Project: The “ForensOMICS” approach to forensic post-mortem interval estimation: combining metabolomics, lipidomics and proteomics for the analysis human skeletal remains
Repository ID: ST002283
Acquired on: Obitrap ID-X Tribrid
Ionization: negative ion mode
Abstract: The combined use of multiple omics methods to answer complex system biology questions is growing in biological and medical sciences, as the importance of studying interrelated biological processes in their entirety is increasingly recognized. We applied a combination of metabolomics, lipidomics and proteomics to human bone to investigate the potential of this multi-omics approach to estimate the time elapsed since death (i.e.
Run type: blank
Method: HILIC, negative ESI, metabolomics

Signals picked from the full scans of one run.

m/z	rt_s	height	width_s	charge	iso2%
140.986	601	7.3e4	11	-	-
116.929	602	1.5e5	1	-	-
116.929	602	1.4e5	1	-	-
115.921	603	8.0e4	2	-	-
165.019	604	1.8e5	11	-	-
115.921	606	7.9e4	2	-	-
140.986	607	8.7e4	5	-	-
115.921	609	7.4e4	2	-	-
140.986	610	8.7e4	2	-	-
116.929	610	1.6e5	7	-	-
387.114	611	4.1e5	5	-	-
404.104	611	1.3e5	4	1	-
112.986	612	1.1e6	3	-	-
455.102	612	1.0e5	5	1	5
115.921	612	6.9e4	3	-	-
115.921	614	7.2e4	2	-	-
112.986	614	1.1e6	2	-	-
116.929	615	1.7e5	2	-	-
146.966	616	2.8e5	24	-	-
112.986	619	1.0e6	1	-	-
144.977	620	1.5e5	20	-	-
142.982	620	1.4e5	37	-	-
319.918	620	1.0e5	11	-	-
317.922	621	1.4e5	11	-	-
239.945	621	9.3e4	15	-	-
301.907	621	9.3e4	11	1	-
359.969	621	8.5e4	12	-	-
145.051	622	2.3e5	8	1	-
259.971	623	4.1e5	14	-	-
261.966	623	1.5e5	13	1	14
327.958	623	1.0e5	15	1	40
116.929	625	1.9e5	4	-	-
140.986	625	1.1e5	17	-	-
116.929	628	1.7e5	3	-	-
112.986	628	1.0e6	1	-	-
140.986	629	1.1e5	2	-	-
131.035	629	7.7e4	4	-	-
116.929	630	1.8e5	3	-	-
140.986	630	1.1e5	4	-	-
116.929	632	1.8e5	5	-	-
117.019	633	2.7e5	6	1	-
112.986	634	9.6e5	1	-	-
117.020	634	2.4e5	1	1	-
174.041	634	9.2e4	8	-	-
117.020	635	2.1e5	1	-	-
124.040	637	6.8e4	10	-	-
116.929	637	1.7e5	2	-	-
112.986	638	9.5e5	2	-	-
116.929	638	1.8e5	1	-	-
116.929	639	1.8e5	3	-	-
116.929	641	1.7e5	2	-	-
146.966	644	2.3e5	5	-	-
116.929	644	1.9e5	4	-	-
124.040	647	7.1e4	2	-	-
112.986	650	1.1e6	11	-	-
116.929	651	1.9e5	2	-	-
387.114	652	1.0e5	5	1	4
124.040	653	7.4e4	6	-	-
243.000	654	9.1e4	89	-	-
116.929	655	1.8e5	2	-	-
398.124	655	7.1e4	99	1	-
116.929	657	1.8e5	2	-	-
112.986	658	9.9e5	2	-	-
124.040	659	7.3e4	3	-	-
122.985	660	9.0e4	3	-	-
124.040	661	7.6e4	7	-	-
278.000	661	2.2e5	116	-	-
122.985	661	1.1e5	4	-	-
313.931	661	1.0e5	43	-	-
116.929	662	1.9e5	4	-	-
196.994	662	1.2e5	89	-	-
172.958	663	2.8e5	103	-	-
112.986	664	9.8e5	2	-	-
218.963	664	2.1e5	104	-	-
140.986	665	1.6e5	38	-	-
116.929	667	1.8e5	2	-	-
236.870	668	6.8e4	9	-	-
234.872	669	1.1e5	8	-	-
124.040	669	7.6e4	6	-	-
162.894	670	9.3e4	8	-	-
237.871	670	1.2e5	8	-	-
240.871	671	1.9e5	9	-	-
238.870	671	1.3e5	9	-	-
112.986	671	9.1e5	1	-	-
112.986	673	9.4e5	2	-	-
124.040	675	7.6e4	3	-	-
235.954	675	2.7e5	64	-	-
116.929	676	2.3e5	10	-	-
208.935	676	7.0e4	38	-	-
272.883	676	1.2e5	4	-	-
186.930	677	8.5e4	3	-	-
194.906	677	1.5e6	2	-	-
236.953	677	3.3e5	3	-	-
195.906	677	2.3e5	2	1	-
200.963	677	1.1e5	2	-	-
260.873	677	8.6e4	2	-	-
192.911	677	7.4e4	2	-	-
362.874	678	2.0e5	2	1	42
191.020	678	1.6e5	2	1	-
360.874	678	1.5e5	2	-	-
317.828	678	1.2e5	2	-	-
359.875	678	1.2e5	2	-	-
356.876	678	1.1e5	2	-	-
238.891	678	9.3e4	2	-	-
361.875	678	8.7e4	2	-	-
358.874	678	8.1e4	2	-	-
320.827	678	1.5e5	2	-	-
270.925	678	1.3e5	3	-	-
318.827	678	1.1e5	2	-	-
314.829	678	9.2e4	2	-	-
358.841	678	8.9e4	1	-	-
124.040	678	8.5e4	4	-	-
174.937	678	1.4e6	3	1	6
456.808	678	1.2e5	2	-	-
336.859	678	1.9e5	4	1	13
196.885	679	1.9e5	9	-	-
434.826	679	1.2e5	8	-	-
112.986	680	7.6e5	2	-	-
292.895	680	1.2e5	5	-	-
254.894	680	1.2e5	6	-	-
195.927	681	1.1e5	7	-	-
194.927	682	7.3e6	7	1	9
412.844	682	1.3e5	7	-	-
259.839	682	1.0e5	7	-	-
314.877	683	3.5e5	7	-	-
216.909	683	5.2e5	9	-	-
124.040	683	7.7e4	2	-	-
112.986	684	8.5e5	3	-	-
252.915	684	3.6e5	6	-	-
174.937	684	1.4e6	4	-	-
456.808	685	9.3e4	4	-	-
225.007	685	1.7e5	4	1	-
315.998	685	1.5e5	3	1	6
176.934	685	9.8e4	4	-	-
175.937	685	7.9e4	4	-	-
320.827	685	8.7e4	4	-	-
238.891	686	8.1e4	5	-	-
362.874	686	1.2e5	3	1	40
360.874	686	8.3e4	3	-	-
174.041	686	3.2e5	3	1	-
146.046	686	1.6e5	3	1	-
218.031	686	1.6e6	3	1	1
116.929	686	2.1e5	1	-	-
359.875	686	1.1e5	3	-	-
356.876	686	7.6e4	3	-	-
312.972	686	7.2e4	5	1	-
270.925	687	2.1e5	4	-	-
189.041	687	9.7e4	3	-	-
200.963	687	8.5e4	3	-	-
